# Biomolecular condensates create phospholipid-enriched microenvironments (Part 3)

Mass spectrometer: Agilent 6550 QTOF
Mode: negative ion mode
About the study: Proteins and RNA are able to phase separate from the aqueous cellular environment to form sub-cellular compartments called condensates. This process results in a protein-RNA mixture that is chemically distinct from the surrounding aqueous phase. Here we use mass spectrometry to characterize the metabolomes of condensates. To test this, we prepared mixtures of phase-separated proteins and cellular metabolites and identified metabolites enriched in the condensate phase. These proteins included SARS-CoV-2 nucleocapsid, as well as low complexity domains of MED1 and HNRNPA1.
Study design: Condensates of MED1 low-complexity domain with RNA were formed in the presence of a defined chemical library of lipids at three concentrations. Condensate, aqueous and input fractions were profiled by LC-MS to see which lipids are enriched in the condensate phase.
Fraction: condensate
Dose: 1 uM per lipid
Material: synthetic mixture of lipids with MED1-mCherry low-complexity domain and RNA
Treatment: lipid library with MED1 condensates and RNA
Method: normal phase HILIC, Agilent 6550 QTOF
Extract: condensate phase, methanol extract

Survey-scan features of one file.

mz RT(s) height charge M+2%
493.079 1136 5.7e3 - -
157.087 1136 5.7e3 - -
211.974 1136 5.6e3 - -
347.066 1136 5.5e3 - -
255.123 1136 5.4e3 - -
168.964 1137 3.8e4 - -
211.134 1137 1.7e4 - -
95.980 1137 1.5e4 - -
152.007 1137 1.1e4 - -
202.988 1137 1.0e4 - -
311.902 1137 9.6e3 - -
161.021 1137 9.4e3 - -
294.890 1137 8.6e3 - -
326.030 1137 6.8e3 - -
179.072 1137 6.7e3 - -
249.185 1137 6.2e3 - -
283.118 1137 6.0e3 - -
191.017 1137 6.0e3 - -
154.063 1137 6.0e3 - -
324.920 1137 5.9e3 - -
376.986 1137 5.2e3 - -
272.886 1137 5.2e3 - -
153.056 1138 1.7e4 - -
90.986 1138 1.7e4 - -
325.168 1138 1.5e4 - -
247.170 1138 1.1e4 - -
274.934 1138 6.4e3 - -
321.123 1138 6.0e3 - -
109.997 1139 1.4e4 - -
367.212 1139 1.3e4 - -
241.217 1139 1.3e4 - -
341.000 1139 1.2e4 - -
257.139 1140 1.2e4 - -
277.145 1140 9.4e3 - -
418.031 1140 7.9e3 - -
233.979 1140 6.7e3 - -
156.003 1141 2.9e4 - -
453.998 1141 2.6e4 1 -
227.092 1141 1.4e4 - -
272.088 1141 1.1e4 - -
317.043 1141 9.6e3 - -
311.176 1142 1.8e4 - -
406.161 1142 1.2e4 - -
389.164 1142 9.2e3 - -
342.000 1143 3.8e4 - -
234.158 1143 2.9e4 - -
304.115 1143 1.4e4 - -
339.182 1143 1.1e4 - -
307.191 1144 2.8e4 - -
170.083 1144 1.3e4 - -
340.000 1145 2.9e4 - -
137.992 1146 1.4e4 - -
320.118 1147 3.4e4 - -
307.154 1148 1.5e4 - -
241.109 1149 1.7e4 - -
419.174 1150 1.8e4 - -
42.999 1151 1.8e4 - -
88.988 1151 1.8e4 - -
314.068 1152 3.4e4 - -
215.068 1154 2.1e4 - -
261.073 1160 2.2e4 - -
307.191 1167 2.6e4 - -
145.540 1170 3.7e4 - -
233.924 1178 2.4e4 - -
288.950 1183 2.7e4 - -
289.275 1193 3.8e4 - -
289.431 1206 2.5e4 - -
351.050 1212 3.6e4 - -
290.948 1215 2.6e4 - -
289.271 1221 4.1e4 - -
369.060 1223 3.3e4 - -
76.970 1227 2.4e4 - -
174.955 1229 2.4e4 - -
373.009 1236 2.5e4 - -
76.970 1251 2.4e4 - -
289.272 1253 3.9e4 - -
232.979 1254 2.2e4 - -
498.895 1267 2.1e4 - -
356.006 1268 2.7e4 - -
76.970 1271 2.2e4 - -
289.279 1274 3.4e4 - -
174.956 1286 2.3e4 - -
307.191 1286 2.1e4 - -
396.866 1289 2.2e4 - -
288.950 1290 2.2e4 - -
76.970 1297 2.1e4 - -
274.934 1297 2.0e4 - -
260.955 1299 2.0e4 - -
232.979 1308 2.3e4 - -
76.970 1316 2.0e4 - -
378.912 1317 1.9e4 - -
345.999 1329 3.8e4 - -
289.266 1342 2.1e4 - -
187.974 1349 1.8e4 - -
288.951 1350 1.5e4 - -
275.935 1355 1.7e4 - -
289.951 1355 1.4e4 - -
226.987 1360 1.4e4 - -
303.185 1361 1.5e4 - -
293.891 1362 2.3e4 - -
